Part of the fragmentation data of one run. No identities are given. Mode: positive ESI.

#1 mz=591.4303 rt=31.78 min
591.4338 / 100%, 574.4001 / 94%, 448.2698 / 46%, 292.2316 / 29%, 335.2623 / 28%,
133.0871 / 27%, 404.2399 / 16%, 89.0620 / 11%, 336.2541 / 11%, 177.1105 / 10%,
247.2064 / 9%, 574.4206 / 5%, 486.3696 / 4%, 291.2207 / 3%

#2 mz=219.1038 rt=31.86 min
201.1266 / 100%, 136.9238 / 26%, 203.1392 / 24%, 91.0504 / 5%

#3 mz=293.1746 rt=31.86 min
149.0225 / 100%, 91.0555 / 31%, 201.0497 / 8%, 65.0397 / 6%, 237.1061 / 4%,
201.0357 / 4%

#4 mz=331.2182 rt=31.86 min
98.9856 / 100%, 313.2782 / 68%, 95.0849 / 37%, 81.0674 / 17%, 91.0585 / 9%,
71.0916 / 8%

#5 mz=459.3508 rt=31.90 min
316.1874 / 100%, 315.1871 / 70%, 292.2334 / 70%, 442.3257 / 43%, 365.1495 / 39%,
133.0812 / 37%, 133.0941 / 24%, 442.3486 / 22%, 442.3062 / 17%, 91.0545 / 5%

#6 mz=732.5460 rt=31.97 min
547.3369 / 100%, 133.0887 / 31%, 547.3137 / 28%, 265.1614 / 16%, 715.5342 / 15%,
89.0629 / 15%, 177.1146 / 5%, 177.1042 / 3%

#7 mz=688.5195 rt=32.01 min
688.5096 / 100%, 503.3060 / 51%, 89.0628 / 10%, 503.2749 / 9%, 433.0852 / 8%,
133.0860 / 7%, 221.1384 / 5%, 503.3511 / 5%, 177.1093 / 4%, 175.0948 / 4%,
265.1640 / 3%, 371.2413 / 1%

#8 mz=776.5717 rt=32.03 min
776.5812 / 100%, 591.3651 / 35%, 89.0631 / 5%, 542.6071 / 3%, 221.0744 / 3%,
177.1084 / 3%, 133.0894 / 2%

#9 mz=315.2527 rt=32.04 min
158.8880 / 100%, 123.1168 / 88%, 255.8695 / 63%, 58.0698 / 60%, 196.8656 / 56%,
83.0843 / 54%, 266.0264 / 32%

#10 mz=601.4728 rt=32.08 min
601.4706 / 100%, 415.2508 / 73%, 416.2530 / 59%, 584.4185 / 42%, 133.0877 / 38%,
416.2785 / 23%, 89.0602 / 22%, 222.1415 / 20%, 372.2281 / 15%, 353.2128 / 13%,
177.1092 / 9%, 415.2766 / 7%, 134.0900 / 4%, 90.0674 / 2%

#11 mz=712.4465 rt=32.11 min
371.2997 / 100%, 353.3012 / 90%, 371.3202 / 48%, 163.0661 / 39%, 279.2630 / 26%,
261.2559 / 19%, 353.3196 / 14%, 261.2482 / 12%, 279.2799 / 6%, 81.0719 / 3%

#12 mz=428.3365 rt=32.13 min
319.3056 / 100%, 336.3279 / 41%, 319.2945 / 40%, 57.0755 / 13%, 55.0541 / 12%,
107.0834 / 12%, 95.0876 / 11%, 67.0606 / 5%

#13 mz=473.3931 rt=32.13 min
319.2886 / 100%, 319.3116 / 89%, 336.3343 / 68%, 336.3201 / 23%

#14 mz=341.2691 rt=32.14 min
152.0621 / 100%, 229.0426 / 64%, 165.0743 / 56%, 251.0512 / 42%, 341.2642 / 32%,
215.0193 / 25%, 181.0648 / 23%, 182.0746 / 23%, 228.0939 / 17%, 65.0415 / 16%,
77.0399 / 12%, 166.0787 / 11%, 98.9877 / 8%, 91.0511 / 5%, 150.0427 / 3%

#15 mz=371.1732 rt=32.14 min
266.9981 / 100%, 250.9698 / 46%, 355.0672 / 42%, 73.0482 / 32%, 281.0511 / 28%,
248.9909 / 17%, 265.0181 / 10%, 129.0545 / 9%, 222.9386 / 9%, 149.0464 / 7%,
178.9624 / 7%, 111.0435 / 6%, 205.0147 / 5%, 101.0593 / 4%, 147.0658 / 4%,
207.0345 / 4%, 206.9926 / 4%, 268.9817 / 4%, 192.9812 / 4%, 127.0081 / 4%,
281.0300 / 3%, 133.0147 / 3%, 83.0496 / 3%, 191.0039 / 2%

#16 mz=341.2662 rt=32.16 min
341.2665 / 100%, 152.0591 / 58%, 229.0461 / 53%, 181.0695 / 25%, 247.0678 / 15%,
228.0881 / 14%, 226.0805 / 14%, 168.0587 / 12%

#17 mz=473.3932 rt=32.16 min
379.1449 / 100%, 336.3180 / 97%, 196.9436 / 54%, 319.2991 / 46%, 336.3289 / 24%,
165.0943 / 16%

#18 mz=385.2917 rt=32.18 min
385.2920 / 100%, 324.3286 / 22%, 71.0874 / 2%

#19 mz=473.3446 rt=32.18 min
379.1694 / 100%, 319.2968 / 59%, 165.0886 / 16%, 379.1561 / 16%, 71.0862 / 14%

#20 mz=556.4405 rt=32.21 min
371.2279 / 100%, 133.0863 / 23%, 539.4088 / 23%, 89.0620 / 22%, 177.1120 / 19%,
539.4321 / 14%, 327.1940 / 4%, 385.1676 / 3%, 283.1673 / 3%, 265.1603 / 2%

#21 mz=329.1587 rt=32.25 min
98.9831 / 100%, 129.0085 / 65%, 185.0872 / 63%, 139.0076 / 34%, 68.9984 / 30%,
82.9448 / 19%, 139.0016 / 18%, 111.0026 / 5%

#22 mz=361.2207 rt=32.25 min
129.0148 / 100%, 185.0757 / 100%, 139.0005 / 94%, 111.0066 / 66%, 269.3020 / 14%,
91.0552 / 8%, 69.0034 / 3%

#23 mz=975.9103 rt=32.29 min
975.9086 / 100%, 539.2032 / 16%, 155.0728 / 13%, 603.2684 / 10%, 367.1291 / 9%,
557.2145 / 9%, 241.1148 / 9%, 69.0361 / 8%, 241.1055 / 8%, 259.1216 / 6%,
729.2921 / 5%, 625.2294 / 5%, 969.3979 / 3%, 883.3461 / 3%, 815.3323 / 3%,
625.2524 / 2%, 155.0565 / 2%, 345.1660 / 2%

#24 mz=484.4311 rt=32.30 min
283.2647 / 100%, 385.3103 / 70%, 228.1905 / 36%, 69.0497 / 20%

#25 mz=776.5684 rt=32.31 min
776.5757 / 100%, 759.5245 / 20%, 759.5599 / 9%, 89.0601 / 5%, 301.2671 / 5%,
257.2434 / 4%, 133.0848 / 2%, 221.1498 / 2%, 265.1627 / 1%, 177.0961 / 1%

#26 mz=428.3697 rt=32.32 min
428.3677 / 100%, 309.2821 / 15%, 271.1540 / 12%, 169.0153 / 11%, 85.0259 / 10%,
165.0882 / 10%, 267.1622 / 10%, 336.3279 / 9%, 102.1311 / 6%, 368.2079 / 6%,
151.0060 / 5%, 81.0734 / 5%, 410.2568 / 4%, 97.1028 / 4%, 93.0749 / 4%,
319.2994 / 4%, 69.0732 / 4%, 256.2575 / 3%, 411.3137 / 3%, 387.1812 / 3%,
171.0035 / 3%, 336.3132 / 3%, 80.9481 / 3%, 133.0861 / 2%, 121.0671 / 2%,
267.1765 / 2%, 254.2513 / 2%, 57.0747 / 2%

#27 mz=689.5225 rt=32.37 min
689.5231 / 100%, 672.5181 / 23%, 504.3014 / 17%, 672.4744 / 10%, 672.4467 / 5%,
177.1084 / 4%, 504.3188 / 2%, 89.0637 / 2%, 266.1692 / 2%, 133.0861 / 1%

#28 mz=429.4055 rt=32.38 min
429.4050 / 100%, 200.1783 / 77%, 338.3290 / 72%, 199.1670 / 68%, 338.3510 / 44%,
256.2641 / 39%, 341.0266 / 22%, 111.1186 / 19%, 97.0998 / 18%, 257.2632 / 10%,
165.0945 / 8%, 55.0581 / 7%

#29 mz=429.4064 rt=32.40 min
338.3420 / 100%, 256.2675 / 92%, 257.2650 / 77%, 199.1680 / 29%, 229.2350 / 25%,
200.1695 / 20%, 228.2365 / 16%, 227.1972 / 16%, 228.2183 / 11%, 57.0734 / 3%

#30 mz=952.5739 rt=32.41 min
935.5300 / 100%, 935.5890 / 21%, 831.4673 / 19%, 477.2760 / 15%, 295.1696 / 9%,
251.1386 / 8%, 105.0683 / 5%

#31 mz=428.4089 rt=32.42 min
428.4078 / 100%, 256.2605 / 26%, 227.2014 / 18%, 199.1672 / 16%, 228.2312 / 16%,
246.2439 / 2%, 95.0878 / 2%, 57.0737 / 2%, 102.0894 / 1%, 88.0796 / 1%,
274.2862 / 1%, 73.0305 / 1%, 70.0702 / 1%, 256.2940 / 1%, 101.0596 / 1%,
81.0706 / 1%

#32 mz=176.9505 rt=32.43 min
94.8983 / 100%, 135.9260 / 100%, 57.9339 / 44%, 59.9320 / 43%, 72.9347 / 43%,
55.9410 / 42%, 65.0424 / 23%, 68.0531 / 12%, 55.9331 / 5%

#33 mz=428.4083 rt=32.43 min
428.4098 / 100%, 227.2023 / 29%, 199.1677 / 26%, 256.2616 / 22%, 228.2297 / 20%,
57.0754 / 4%, 81.0713 / 3%, 246.2337 / 2%, 88.0758 / 2%, 171.1364 / 2%,
341.2144 / 1%, 70.0691 / 1%, 271.1553 / 1%, 102.0885 / 1%, 71.0839 / 1%

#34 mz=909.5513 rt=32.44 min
892.5404 / 100%, 892.5192 / 17%, 330.1802 / 15%

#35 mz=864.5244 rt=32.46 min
864.5323 / 100%, 743.4076 / 25%, 847.4880 / 19%, 847.5197 / 15%, 133.0874 / 6%,
105.0708 / 5%, 251.1532 / 4%, 89.0644 / 4%, 329.1859 / 2%

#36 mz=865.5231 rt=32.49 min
848.5226 / 100%, 744.4724 / 47%, 848.4913 / 17%, 744.4512 / 16%, 105.0734 / 12%

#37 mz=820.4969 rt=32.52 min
820.4857 / 100%, 803.4633 / 72%, 699.4083 / 24%, 329.1805 / 23%, 595.3271 / 13%,
595.3446 / 13%, 105.0692 / 9%, 489.3019 / 8%, 477.2901 / 6%, 251.1564 / 3%

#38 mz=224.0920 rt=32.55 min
208.0344 / 100%, 192.0042 / 76%, 137.9622 / 31%, 190.9955 / 19%, 96.9366 / 13%,
67.9367 / 12%, 141.9351 / 9%, 119.9980 / 6%, 55.0641 / 5%, 164.9794 / 5%,
73.0504 / 5%, 51.9403 / 4%, 165.9807 / 2%, 150.0238 / 2%

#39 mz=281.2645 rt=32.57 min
151.0310 / 100%, 265.0113 / 88%, 150.0236 / 44%, 150.0319 / 44%, 149.0237 / 37%,
207.0323 / 35%, 205.0214 / 35%, 249.0096 / 29%, 65.0409 / 15%, 67.0514 / 5%,
55.0552 / 4%

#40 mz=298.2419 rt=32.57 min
282.0426 / 100%, 249.9913 / 73%, 266.0243 / 26%, 248.9873 / 26%, 176.9901 / 22%,
249.9804 / 17%, 266.0058 / 9%, 73.0468 / 5%, 56.9690 / 4%

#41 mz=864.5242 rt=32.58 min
864.5253 / 100%, 847.5089 / 15%, 743.4087 / 10%, 251.1442 / 8%, 353.1974 / 5%,
477.2726 / 3%

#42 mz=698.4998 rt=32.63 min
564.4185 / 100%, 284.2997 / 32%, 221.0839 / 23%, 564.3879 / 21%, 295.0751 / 18%,
284.2878 / 17%, 369.1399 / 10%, 119.0841 / 8%, 147.0585 / 6%, 133.0836 / 4%

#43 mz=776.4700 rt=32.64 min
776.4753 / 100%, 655.3763 / 33%, 759.4562 / 24%, 655.4189 / 15%, 591.3453 / 12%,
225.1246 / 12%, 177.1146 / 11%, 251.1396 / 8%, 269.1552 / 7%, 655.3478 / 7%,
551.3051 / 6%, 105.0687 / 6%, 759.4208 / 5%, 133.0841 / 5%, 551.3389 / 5%,
89.0608 / 4%, 759.5015 / 4%, 477.2867 / 3%, 329.1976 / 2%, 313.1862 / 2%,
373.2346 / 1%

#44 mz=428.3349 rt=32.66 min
227.2091 / 100%, 271.1520 / 97%, 156.9780 / 37%, 336.3260 / 27%, 80.9472 / 27%,
319.2922 / 26%, 199.1660 / 16%, 256.2571 / 12%, 165.0910 / 9%

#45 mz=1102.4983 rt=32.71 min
1102.4954 / 100%, 155.0718 / 58%, 499.2141 / 36%, 517.2181 / 34%, 1093.9995 / 33%,
241.1028 / 31%, 413.1546 / 31%, 431.1824 / 26%, 327.1360 / 23%, 603.2791 / 18%,
431.1721 / 16%, 535.2286 / 12%, 327.1485 / 7%, 449.2032 / 5%, 69.0353 / 5%

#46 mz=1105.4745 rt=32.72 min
1105.4678 / 100%, 155.0707 / 11%, 969.3992 / 9%, 241.1109 / 7%, 729.2629 / 6%,
259.1044 / 3%, 69.0346 / 3%, 431.1970 / 3%, 259.1282 / 2%, 970.3903 / 2%,
367.1573 / 1%

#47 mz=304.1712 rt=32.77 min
91.0539 / 100%, 212.2311 / 60%, 58.0704 / 33%, 212.2428 / 20%

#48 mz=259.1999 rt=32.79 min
175.1124 / 100%, 139.8678 / 42%, 117.9616 / 28%, 259.2008 / 25%, 129.0546 / 25%,
178.0871 / 21%, 129.0691 / 20%, 241.1181 / 18%, 128.0513 / 18%, 111.0419 / 17%,
57.0750 / 15%, 145.0662 / 14%, 77.0374 / 14%, 134.1071 / 14%, 59.0504 / 12%,
231.1354 / 12%, 212.9983 / 11%, 189.8579 / 11%, 146.0614 / 9%, 133.0949 / 9%,
79.0583 / 7%, 55.0557 / 6%, 217.8754 / 6%, 204.8605 / 6%, 174.0172 / 5%,
128.0676 / 4%

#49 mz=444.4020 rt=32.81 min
311.2944 / 100%, 444.4006 / 52%, 403.0920 / 27%, 175.0115 / 17%, 199.1693 / 12%,
403.0702 / 10%, 256.2693 / 9%, 185.1137 / 8%, 227.1866 / 7%, 315.1714 / 7%,
386.3156 / 6%, 276.0379 / 6%, 399.2299 / 5%, 324.2340 / 4%, 299.1559 / 4%,
57.0744 / 4%, 399.2538 / 3%, 55.0567 / 3%, 138.9069 / 3%

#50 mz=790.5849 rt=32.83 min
790.5890 / 100%, 591.3547 / 45%, 177.1189 / 8%, 133.0862 / 8%, 89.0611 / 5%,
591.4003 / 2%, 309.1831 / 2%, 773.5933 / 2%

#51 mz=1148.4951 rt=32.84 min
883.3755 / 100%, 241.0986 / 52%, 155.0631 / 47%, 431.1857 / 44%, 1055.4216 / 27%,
69.0378 / 18%, 1142.4146 / 14%

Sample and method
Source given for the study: vinegar
Instrument: Agilent 5977B,  TripleTOF5600
Material: commercial vinegar
Title: Comprehensive Metabolomic Comparison of Five Cereal Vinegars Using Non-Targeted and Chemical Isotope Labeling LC-MS Analysis
Accession: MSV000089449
